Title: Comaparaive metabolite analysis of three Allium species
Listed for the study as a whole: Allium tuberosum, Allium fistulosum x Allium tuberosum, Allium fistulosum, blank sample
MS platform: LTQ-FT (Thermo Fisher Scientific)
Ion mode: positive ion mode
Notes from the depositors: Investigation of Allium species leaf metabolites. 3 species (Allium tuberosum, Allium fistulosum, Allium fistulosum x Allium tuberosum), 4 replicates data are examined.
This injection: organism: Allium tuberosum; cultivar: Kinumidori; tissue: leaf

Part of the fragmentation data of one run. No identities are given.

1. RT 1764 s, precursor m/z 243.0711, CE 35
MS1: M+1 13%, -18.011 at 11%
147.096 (8), 169.188 (8), 187.230 (8), 197.122 (19), 198.240 (9), 199.064 (55), 201.087 (13), 202.060 (39), 215.155 (11), 225.196 (100)

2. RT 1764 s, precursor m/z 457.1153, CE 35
175.021 (9), 217.074 (11), 231.002 (9), 242.980 (16), 260.947 (64), 320.974 (100), 367.013 (17), 371.258 (10), 396.999 (39), 413.131 (56)

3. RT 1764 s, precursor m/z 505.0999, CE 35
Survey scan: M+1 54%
283.061 (6), 413.245 (2), 461.158 (6), 473.074 (100), 487.088 (36), 488.947 (59)

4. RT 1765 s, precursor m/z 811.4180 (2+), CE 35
666.128 (19), 679.887 (48), 680.525 (35), 722.635 (18), 736.375 (100), 737.044 (81), 788.128 (27), 793.194 (11), 1164.568 (24), 1165.565 (14)

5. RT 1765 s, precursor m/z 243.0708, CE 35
116.047 (5), 199.041 (20), 200.106 (4), 201.181 (9), 202.053 (48), 222.042 (8), 225.084 (100), 227.161 (4), 233.945 (6), 235.070 (14)

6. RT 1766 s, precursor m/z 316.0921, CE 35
230.242 (20), 260.896 (72), 270.212 (100), 273.190 (42), 275.141 (47), 288.089 (54), 297.235 (46), 298.128 (86), 301.894 (26), 302.909 (23)

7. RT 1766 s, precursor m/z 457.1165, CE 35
242.934 (16), 260.971 (61), 320.895 (100), 366.884 (17), 371.056 (18), 396.962 (43), 413.191 (59), 439.166 (13), 441.132 (15), 442.037 (10)

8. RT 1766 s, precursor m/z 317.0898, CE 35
261.022 (17), 271.090 (44), 272.814 (13), 274.282 (25), 288.128 (13), 289.131 (27), 295.940 (13), 298.180 (22), 299.137 (100), 301.025 (32)

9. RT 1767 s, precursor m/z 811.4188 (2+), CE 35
666.069 (24), 680.082 (74), 680.960 (14), 722.626 (20), 736.344 (100), 737.058 (91), 788.112 (22), 793.628 (11), 1164.597 (26), 1165.565 (16)

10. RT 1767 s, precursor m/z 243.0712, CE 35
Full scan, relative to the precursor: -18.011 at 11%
169.062 (10), 187.141 (14), 196.959 (17), 199.083 (32), 202.014 (75), 207.122 (6), 215.264 (8), 225.199 (100), 227.129 (5), 235.160 (9)

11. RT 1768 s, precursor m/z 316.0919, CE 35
177.057 (15), 260.977 (43), 270.160 (100), 273.193 (26), 274.317 (11), 280.027 (12), 287.193 (16), 288.131 (31), 297.221 (27), 298.199 (29)

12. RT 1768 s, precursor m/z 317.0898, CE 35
241.956 (16), 254.899 (18), 261.098 (47), 271.228 (79), 273.116 (45), 274.164 (14), 275.791 (27), 299.360 (100), 301.227 (21), 308.314 (24)

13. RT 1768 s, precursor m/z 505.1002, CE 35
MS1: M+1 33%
251.019 (2), 265.129 (2), 283.061 (7), 413.112 (2), 461.054 (5), 473.070 (100), 486.367 (3), 487.061 (32), 488.949 (55)

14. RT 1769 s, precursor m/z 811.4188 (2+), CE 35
680.120 (51), 681.069 (8), 722.659 (13), 736.596 (100), 737.585 (20), 788.101 (18), 793.659 (8), 1065.477 (8), 1164.541 (20), 1165.605 (8)

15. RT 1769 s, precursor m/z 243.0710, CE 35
142.932 (5), 197.145 (9), 199.176 (31), 201.856 (66), 210.951 (5), 215.256 (7), 222.090 (10), 225.119 (100), 227.092 (7), 235.098 (40)

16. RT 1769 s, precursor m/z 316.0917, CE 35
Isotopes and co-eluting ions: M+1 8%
256.138 (6), 260.991 (14), 270.223 (100), 273.126 (14), 275.088 (5), 283.157 (5), 287.926 (19), 297.256 (17), 298.215 (20), 299.761 (8)

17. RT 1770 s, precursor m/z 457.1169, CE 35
175.017 (13), 216.941 (12), 231.002 (12), 242.952 (17), 260.908 (77), 320.857 (100), 367.014 (16), 397.046 (34), 412.289 (12), 413.057 (60)

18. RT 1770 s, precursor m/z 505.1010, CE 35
265.091 (2), 283.029 (5), 413.152 (2), 461.224 (3), 473.057 (100), 487.080 (43), 488.992 (59)

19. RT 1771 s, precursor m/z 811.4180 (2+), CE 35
665.823 (9), 680.102 (55), 681.036 (9), 723.073 (9), 736.597 (100), 737.503 (22), 788.111 (19), 1065.490 (8), 1164.553 (17), 1165.512 (10)

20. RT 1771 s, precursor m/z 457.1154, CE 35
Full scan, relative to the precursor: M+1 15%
175.031 (13), 216.972 (10), 242.964 (19), 260.897 (72), 320.905 (100), 367.057 (14), 371.078 (9), 396.883 (29), 412.340 (14), 413.097 (56)

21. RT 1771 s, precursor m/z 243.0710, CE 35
129.128 (7), 187.148 (13), 197.075 (11), 198.902 (57), 202.000 (56), 207.147 (8), 215.240 (8), 225.146 (100), 234.134 (7), 235.190 (11)

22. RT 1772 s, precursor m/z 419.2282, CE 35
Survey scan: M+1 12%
127.107 (19), 287.999 (45), 317.161 (44), 370.019 (20), 372.947 (27), 378.147 (63), 396.111 (73), 400.146 (35), 401.124 (100), 407.850 (51)

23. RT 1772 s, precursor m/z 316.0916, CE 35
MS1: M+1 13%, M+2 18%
229.800 (6), 256.035 (7), 261.058 (10), 270.089 (100), 272.131 (4), 273.079 (4), 275.060 (4), 286.730 (3), 287.884 (13), 298.186 (10)

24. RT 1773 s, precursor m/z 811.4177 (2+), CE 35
666.027 (18), 679.853 (45), 680.615 (49), 723.062 (13), 736.283 (90), 737.030 (100), 788.103 (26), 793.654 (13), 1164.527 (26), 1165.546 (16)

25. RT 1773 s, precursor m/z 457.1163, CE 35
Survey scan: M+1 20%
175.104 (13), 217.046 (11), 230.969 (12), 243.006 (20), 260.928 (75), 320.903 (100), 367.022 (15), 397.028 (35), 412.311 (13), 413.132 (58)

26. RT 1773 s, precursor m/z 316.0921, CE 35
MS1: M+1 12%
230.096 (4), 256.145 (8), 260.880 (8), 270.185 (100), 272.805 (7), 274.789 (12), 287.890 (14), 297.178 (17), 298.120 (10), 302.080 (6)

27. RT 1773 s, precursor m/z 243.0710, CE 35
77.071 (6), 145.156 (8), 183.098 (6), 197.087 (7), 198.962 (100), 201.867 (38), 215.118 (11), 225.128 (85), 227.035 (7), 235.238 (21)

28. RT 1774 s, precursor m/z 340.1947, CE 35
219.214 (100)

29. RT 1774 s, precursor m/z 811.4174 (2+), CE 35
666.042 (14), 680.117 (59), 681.048 (9), 722.797 (16), 736.591 (100), 737.502 (19), 788.573 (11), 1065.557 (9), 1164.541 (17), 1165.576 (12)

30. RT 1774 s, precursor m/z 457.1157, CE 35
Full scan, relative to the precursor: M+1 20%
175.078 (11), 217.034 (12), 230.919 (9), 242.913 (18), 260.894 (73), 320.886 (100), 366.988 (12), 371.119 (9), 396.937 (29), 412.927 (66)

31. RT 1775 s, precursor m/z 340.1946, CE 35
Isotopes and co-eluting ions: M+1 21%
219.165 (100)

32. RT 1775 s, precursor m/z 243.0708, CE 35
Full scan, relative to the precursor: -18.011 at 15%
115.962 (6), 173.194 (11), 196.976 (16), 198.957 (71), 202.074 (59), 215.108 (18), 216.065 (6), 225.109 (100), 229.264 (5), 235.172 (18)

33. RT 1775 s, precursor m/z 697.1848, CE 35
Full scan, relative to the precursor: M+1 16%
434.192 (51), 456.774 (100), 487.217 (41), 518.121 (48), 534.555 (55), 549.537 (38), 636.202 (69), 637.333 (40), 652.201 (50), 679.146 (88)

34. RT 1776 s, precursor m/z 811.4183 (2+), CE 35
666.092 (14), 679.865 (26), 680.571 (26), 722.740 (10), 736.604 (100), 737.579 (16), 788.138 (17), 793.467 (9), 1164.572 (16), 1165.530 (10)

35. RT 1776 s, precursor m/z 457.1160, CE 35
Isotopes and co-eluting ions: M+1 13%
175.058 (13), 216.964 (11), 230.984 (11), 243.001 (21), 260.949 (83), 320.892 (100), 366.846 (11), 396.951 (33), 412.360 (14), 413.125 (55)

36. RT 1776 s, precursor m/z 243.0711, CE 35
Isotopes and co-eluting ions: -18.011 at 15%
173.108 (10), 183.177 (7), 188.237 (5), 198.972 (100), 199.865 (7), 202.039 (54), 213.899 (10), 225.197 (85), 233.825 (8), 235.213 (19)

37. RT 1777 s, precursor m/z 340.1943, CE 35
219.169 (100), 325.059 (5)

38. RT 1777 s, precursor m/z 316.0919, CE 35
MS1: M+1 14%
252.714 (10), 254.271 (12), 261.014 (27), 270.132 (100), 273.038 (25), 274.848 (13), 288.055 (25), 297.357 (33), 298.204 (37), 299.287 (9)

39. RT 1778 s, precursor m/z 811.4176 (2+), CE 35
666.537 (7), 680.103 (48), 681.067 (11), 736.630 (100), 737.549 (14), 787.759 (9), 788.431 (9), 1164.533 (14), 1165.520 (10), 1221.657 (7)

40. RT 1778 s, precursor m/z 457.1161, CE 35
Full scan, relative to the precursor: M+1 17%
174.987 (12), 216.953 (13), 231.044 (10), 243.033 (19), 260.878 (79), 320.911 (100), 367.051 (12), 396.917 (32), 412.376 (11), 413.071 (54)

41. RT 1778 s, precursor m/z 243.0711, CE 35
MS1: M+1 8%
183.093 (21), 197.104 (28), 199.055 (75), 202.091 (42), 211.996 (15), 214.906 (12), 216.096 (14), 225.241 (100), 227.248 (17), 235.120 (89)

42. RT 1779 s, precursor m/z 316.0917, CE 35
245.042 (35), 261.117 (30), 270.174 (100), 273.179 (47), 274.150 (36), 288.320 (34), 297.234 (58), 298.096 (32), 300.985 (23), 304.832 (28)

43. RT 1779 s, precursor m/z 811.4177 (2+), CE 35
666.060 (20), 680.093 (79), 681.051 (13), 722.631 (20), 736.347 (100), 737.060 (93), 788.177 (27), 1164.507 (25), 1165.553 (14), 1221.611 (12)

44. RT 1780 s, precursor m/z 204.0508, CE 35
133.066 (24), 161.145 (16), 162.968 (15), 165.972 (48), 168.059 (19), 176.028 (100), 177.020 (33), 186.206 (14), 187.057 (19), 194.203 (17)

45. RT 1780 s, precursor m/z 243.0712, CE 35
138.961 (10), 147.129 (13), 198.999 (53), 202.068 (47), 215.199 (21), 221.024 (14), 225.067 (100), 227.144 (14), 235.080 (35), 235.739 (24)

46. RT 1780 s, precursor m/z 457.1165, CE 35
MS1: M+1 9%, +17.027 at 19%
260.878 (35), 320.950 (38), 336.071 (31), 370.937 (17), 397.072 (15), 413.229 (28), 438.507 (7), 439.233 (14), 441.138 (21), 441.917 (100)

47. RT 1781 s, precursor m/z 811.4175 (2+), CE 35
666.059 (13), 680.094 (44), 681.058 (7), 722.693 (12), 736.600 (100), 737.549 (13), 787.899 (10), 788.552 (9), 1164.583 (15), 1165.559 (10)

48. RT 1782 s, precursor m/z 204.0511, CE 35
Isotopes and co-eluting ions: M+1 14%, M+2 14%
97.123 (22), 158.164 (19), 162.137 (25), 163.025 (22), 167.055 (28), 176.053 (100), 177.131 (29), 179.136 (18), 194.077 (35), 195.075 (51)

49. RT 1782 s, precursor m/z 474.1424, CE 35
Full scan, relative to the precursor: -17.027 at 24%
385.226 (19), 386.088 (47), 387.090 (29), 427.922 (50), 432.521 (16), 433.178 (100), 455.254 (10), 456.274 (20), 457.940 (14), 459.193 (13)

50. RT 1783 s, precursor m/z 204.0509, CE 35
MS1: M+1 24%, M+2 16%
147.132 (27), 161.209 (17), 165.998 (34), 167.060 (14), 167.871 (16), 175.944 (100), 177.082 (48), 186.043 (14), 194.123 (18), 195.139 (16)

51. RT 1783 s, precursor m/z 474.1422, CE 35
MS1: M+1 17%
302.064 (5), 384.995 (7), 386.125 (25), 387.044 (7), 403.418 (4), 427.999 (39), 432.314 (6), 433.088 (100), 455.859 (16), 458.133 (8)

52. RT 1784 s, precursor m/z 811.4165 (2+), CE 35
680.056 (45), 681.059 (17), 722.417 (9), 723.103 (20), 736.593 (100), 737.525 (22), 788.092 (17), 793.235 (8), 1164.541 (16), 1165.538 (11)

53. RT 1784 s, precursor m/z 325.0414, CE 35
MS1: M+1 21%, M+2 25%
212.161 (3), 268.151 (100), 269.078 (6)

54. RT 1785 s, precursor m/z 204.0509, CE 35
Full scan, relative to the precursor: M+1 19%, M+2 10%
134.116 (16), 138.066 (17), 159.170 (15), 165.987 (22), 173.803 (19), 176.160 (60), 177.076 (100), 183.195 (11), 193.947 (16), 195.176 (16)

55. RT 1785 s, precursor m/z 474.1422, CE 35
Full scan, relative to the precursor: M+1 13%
225.186 (12), 386.040 (30), 387.148 (19), 414.496 (8), 427.874 (100), 430.740 (8), 432.842 (17), 455.468 (8), 456.311 (26), 458.077 (19)

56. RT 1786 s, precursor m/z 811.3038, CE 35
666.131 (14), 679.805 (22), 680.665 (39), 722.408 (12), 723.146 (28), 725.063 (10), 736.602 (100), 737.518 (12), 788.189 (22), 793.316 (7)

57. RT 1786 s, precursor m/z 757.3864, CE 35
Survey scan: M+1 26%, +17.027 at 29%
378.219 (25), 379.093 (83), 595.359 (53), 634.871 (27), 688.935 (25), 711.203 (33), 712.976 (27), 715.310 (29), 729.774 (31), 739.268 (100)

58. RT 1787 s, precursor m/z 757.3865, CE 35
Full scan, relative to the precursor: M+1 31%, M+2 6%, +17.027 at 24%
594.483 (69), 595.374 (36), 610.617 (33), 611.463 (31), 639.408 (58), 707.022 (65), 713.352 (64), 715.190 (39), 739.127 (100), 740.083 (47)

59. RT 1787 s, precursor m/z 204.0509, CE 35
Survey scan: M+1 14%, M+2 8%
133.064 (20), 140.098 (20), 146.950 (14), 162.127 (12), 165.991 (11), 168.106 (23), 176.119 (100), 177.156 (48), 193.883 (22), 194.956 (19)

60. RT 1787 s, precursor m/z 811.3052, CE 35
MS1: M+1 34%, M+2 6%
666.191 (13), 679.856 (29), 680.475 (23), 681.163 (26), 723.000 (42), 725.155 (12), 736.571 (100), 737.437 (17), 788.030 (15), 793.236 (7)

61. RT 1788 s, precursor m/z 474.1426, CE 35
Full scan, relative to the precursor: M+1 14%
255.958 (13), 302.154 (16), 385.055 (14), 386.201 (32), 387.011 (13), 414.051 (11), 428.022 (100), 430.278 (11), 455.935 (28), 458.202 (34)

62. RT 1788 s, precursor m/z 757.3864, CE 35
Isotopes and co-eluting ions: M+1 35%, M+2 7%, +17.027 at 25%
379.399 (27), 448.312 (19), 558.713 (49), 567.867 (27), 594.281 (22), 595.182 (34), 618.897 (24), 636.353 (23), 648.879 (27), 738.748 (100)

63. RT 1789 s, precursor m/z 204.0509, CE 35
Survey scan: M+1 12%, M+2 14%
133.071 (38), 147.141 (42), 163.006 (60), 167.157 (28), 168.050 (83), 169.085 (31), 176.916 (100), 179.141 (36), 189.110 (45), 194.059 (100)

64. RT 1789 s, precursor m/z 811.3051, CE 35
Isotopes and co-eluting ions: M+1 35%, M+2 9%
666.090 (13), 680.054 (54), 681.068 (28), 722.408 (15), 723.133 (34), 725.116 (13), 736.610 (100), 737.494 (15), 787.934 (14), 788.552 (12)

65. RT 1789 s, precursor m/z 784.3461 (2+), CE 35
529.849 (27), 594.600 (100), 595.256 (73), 694.383 (21), 697.088 (30), 721.566 (19), 765.344 (25), 766.152 (25), 767.111 (26), 811.009 (55)

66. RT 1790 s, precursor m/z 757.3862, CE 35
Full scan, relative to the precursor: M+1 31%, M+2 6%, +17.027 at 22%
378.867 (42), 558.817 (40), 591.240 (35), 594.577 (34), 595.668 (65), 657.983 (43), 713.267 (100), 725.009 (28), 730.989 (37), 736.157 (48)

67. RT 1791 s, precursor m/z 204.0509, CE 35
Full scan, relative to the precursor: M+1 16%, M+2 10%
133.084 (20), 148.182 (9), 158.197 (16), 168.060 (13), 175.119 (14), 176.031 (100), 177.045 (11), 183.134 (29), 185.916 (48), 194.825 (23)

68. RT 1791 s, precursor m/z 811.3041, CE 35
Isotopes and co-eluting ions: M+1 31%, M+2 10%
666.030 (19), 680.036 (76), 681.016 (46), 722.269 (14), 723.066 (54), 725.072 (17), 736.319 (83), 737.024 (100), 788.087 (33), 793.235 (12)

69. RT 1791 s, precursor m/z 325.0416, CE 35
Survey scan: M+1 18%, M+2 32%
212.095 (5), 268.160 (100), 269.273 (8)

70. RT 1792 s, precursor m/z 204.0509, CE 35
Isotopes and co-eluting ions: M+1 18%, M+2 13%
109.136 (25), 147.039 (42), 148.053 (17), 162.126 (27), 169.146 (17), 175.050 (20), 175.988 (100), 177.011 (40), 178.106 (19), 178.977 (26)

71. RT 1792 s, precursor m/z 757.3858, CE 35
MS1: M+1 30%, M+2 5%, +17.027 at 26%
379.149 (60), 515.953 (56), 585.577 (28), 594.836 (47), 595.482 (23), 626.895 (41), 682.850 (23), 713.304 (78), 714.858 (30), 739.154 (100)

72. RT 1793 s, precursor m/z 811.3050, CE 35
665.766 (11), 666.585 (10), 680.108 (53), 681.103 (15), 722.389 (9), 723.131 (17), 736.592 (100), 737.487 (16), 787.828 (11), 788.579 (15)

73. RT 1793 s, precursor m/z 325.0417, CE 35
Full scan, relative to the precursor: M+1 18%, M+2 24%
212.142 (2), 268.195 (100), 269.265 (21), 279.061 (8), 282.180 (2), 307.199 (4)

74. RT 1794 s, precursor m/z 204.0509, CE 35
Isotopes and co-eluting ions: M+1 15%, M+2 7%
120.968 (24), 130.069 (19), 147.130 (30), 169.063 (31), 174.138 (15), 176.115 (100), 177.024 (78), 183.051 (27), 194.019 (27), 195.009 (28)

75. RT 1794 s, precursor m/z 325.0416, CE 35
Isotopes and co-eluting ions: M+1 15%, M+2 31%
212.131 (3), 268.155 (100), 269.117 (9), 279.132 (3), 308.923 (2)

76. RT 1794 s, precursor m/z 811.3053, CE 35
666.026 (22), 679.800 (44), 680.406 (38), 681.099 (14), 722.426 (15), 723.071 (20), 736.287 (100), 737.038 (97), 788.168 (28), 793.521 (10)

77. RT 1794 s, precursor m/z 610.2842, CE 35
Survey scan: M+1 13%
195.075 (16), 365.234 (12), 368.206 (11), 397.259 (98), 398.288 (26), 436.100 (14), 448.195 (100), 449.175 (21), 577.313 (27), 578.335 (9)

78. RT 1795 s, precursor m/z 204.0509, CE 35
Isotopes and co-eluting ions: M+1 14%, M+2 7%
163.087 (20), 166.005 (12), 174.201 (22), 174.982 (13), 176.151 (100), 177.091 (23), 180.913 (16), 183.113 (97), 193.948 (42), 195.111 (20)

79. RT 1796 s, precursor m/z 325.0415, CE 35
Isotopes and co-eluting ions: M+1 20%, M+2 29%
212.100 (3), 268.099 (100), 269.166 (8), 279.134 (3), 309.082 (3)

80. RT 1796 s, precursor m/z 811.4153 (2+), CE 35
666.109 (15), 680.082 (48), 723.157 (8), 736.594 (100), 737.473 (21), 788.105 (14), 793.171 (9), 1065.490 (9), 1164.648 (17), 1165.617 (12)

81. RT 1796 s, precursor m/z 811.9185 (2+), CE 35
680.008 (12), 680.674 (37), 722.860 (11), 736.976 (100), 737.948 (7), 788.374 (11), 789.067 (8), 793.756 (8), 1164.697 (7), 1165.622 (13)

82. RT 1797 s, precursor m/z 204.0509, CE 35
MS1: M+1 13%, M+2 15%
96.131 (7), 130.028 (13), 140.181 (20), 160.054 (21), 162.023 (15), 168.084 (13), 176.029 (100), 177.015 (21), 178.050 (13), 195.931 (10)

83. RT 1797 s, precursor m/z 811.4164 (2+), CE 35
666.649 (9), 680.059 (50), 681.016 (12), 723.068 (9), 736.555 (100), 737.561 (23), 788.115 (17), 793.595 (10), 1164.599 (18), 1165.615 (11)

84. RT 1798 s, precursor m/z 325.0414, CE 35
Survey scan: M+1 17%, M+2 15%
212.144 (4), 268.155 (100), 269.301 (7), 279.025 (5), 309.069 (3)

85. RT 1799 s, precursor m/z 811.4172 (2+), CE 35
666.107 (14), 680.100 (51), 723.135 (9), 736.620 (100), 737.475 (18), 787.905 (9), 788.567 (10), 1164.582 (16), 1165.565 (10), 1221.480 (8)

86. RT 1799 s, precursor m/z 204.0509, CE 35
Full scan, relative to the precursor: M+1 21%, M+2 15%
161.140 (21), 168.060 (49), 176.009 (100), 176.942 (50), 179.137 (25), 183.025 (77), 186.173 (35), 190.051 (20), 193.924 (38), 195.031 (76)

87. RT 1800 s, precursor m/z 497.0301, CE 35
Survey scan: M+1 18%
249.199 (13), 335.257 (13), 399.184 (13), 431.174 (15), 453.181 (36), 464.194 (18), 465.091 (13), 478.267 (60), 479.157 (100), 480.900 (20)

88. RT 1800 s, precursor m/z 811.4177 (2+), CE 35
666.082 (13), 680.139 (44), 680.999 (11), 722.694 (14), 736.620 (100), 737.584 (24), 788.121 (17), 793.318 (8), 1164.595 (14), 1165.553 (9)

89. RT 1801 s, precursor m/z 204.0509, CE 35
132.011 (30), 162.090 (36), 163.001 (24), 167.106 (41), 167.966 (47), 169.108 (24), 176.018 (100), 177.142 (90), 194.079 (49), 195.003 (26)

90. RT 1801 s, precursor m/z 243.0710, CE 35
77.043 (12), 165.183 (12), 197.156 (28), 199.019 (30), 201.916 (100), 212.181 (12), 221.911 (17), 225.080 (87), 227.840 (21), 235.189 (64)

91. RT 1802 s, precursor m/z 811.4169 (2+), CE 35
666.070 (23), 680.076 (79), 680.995 (18), 722.631 (25), 736.283 (92), 737.049 (100), 788.096 (31), 801.762 (16), 1164.551 (28), 1165.563 (17)

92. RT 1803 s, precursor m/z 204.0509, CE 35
130.053 (8), 140.072 (6), 148.158 (9), 149.939 (15), 166.113 (13), 167.061 (17), 167.834 (6), 176.157 (100), 177.163 (41), 195.244 (15)

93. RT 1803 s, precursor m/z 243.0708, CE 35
196.982 (14), 199.231 (16), 201.068 (16), 202.035 (51), 206.785 (20), 215.195 (18), 225.094 (100), 226.096 (16), 234.267 (36), 235.268 (64)

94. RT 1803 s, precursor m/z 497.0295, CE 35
249.141 (23), 393.233 (12), 450.695 (12), 464.165 (11), 465.121 (25), 478.352 (51), 479.149 (100), 480.796 (23), 482.079 (10), 488.139 (11)

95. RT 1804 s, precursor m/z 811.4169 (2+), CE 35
666.094 (12), 679.899 (27), 680.563 (33), 722.627 (14), 736.634 (100), 737.565 (16), 787.827 (12), 788.627 (10), 1164.591 (19), 1165.630 (11)

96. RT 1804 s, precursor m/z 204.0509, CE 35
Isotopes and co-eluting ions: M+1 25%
138.150 (24), 140.111 (26), 163.153 (48), 168.106 (36), 174.910 (24), 176.067 (100), 177.128 (82), 179.168 (22), 183.231 (29), 190.036 (32)

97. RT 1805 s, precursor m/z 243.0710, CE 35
76.886 (11), 145.089 (9), 169.929 (6), 198.892 (33), 202.013 (65), 203.063 (7), 208.885 (8), 225.129 (100), 227.086 (11), 235.259 (90)

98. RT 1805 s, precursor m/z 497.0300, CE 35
450.897 (34), 453.148 (23), 456.070 (13), 460.463 (27), 461.335 (14), 464.718 (19), 478.363 (87), 479.195 (100), 480.454 (14), 481.249 (13)

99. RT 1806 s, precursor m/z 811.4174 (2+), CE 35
665.811 (8), 680.085 (52), 681.046 (12), 722.390 (8), 723.172 (10), 736.607 (100), 737.505 (21), 788.102 (20), 1164.575 (16), 1165.605 (11)

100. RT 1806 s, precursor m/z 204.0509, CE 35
133.106 (15), 162.182 (13), 167.167 (7), 168.019 (43), 171.927 (10), 176.055 (100), 177.057 (60), 189.040 (21), 190.008 (21), 193.923 (14)
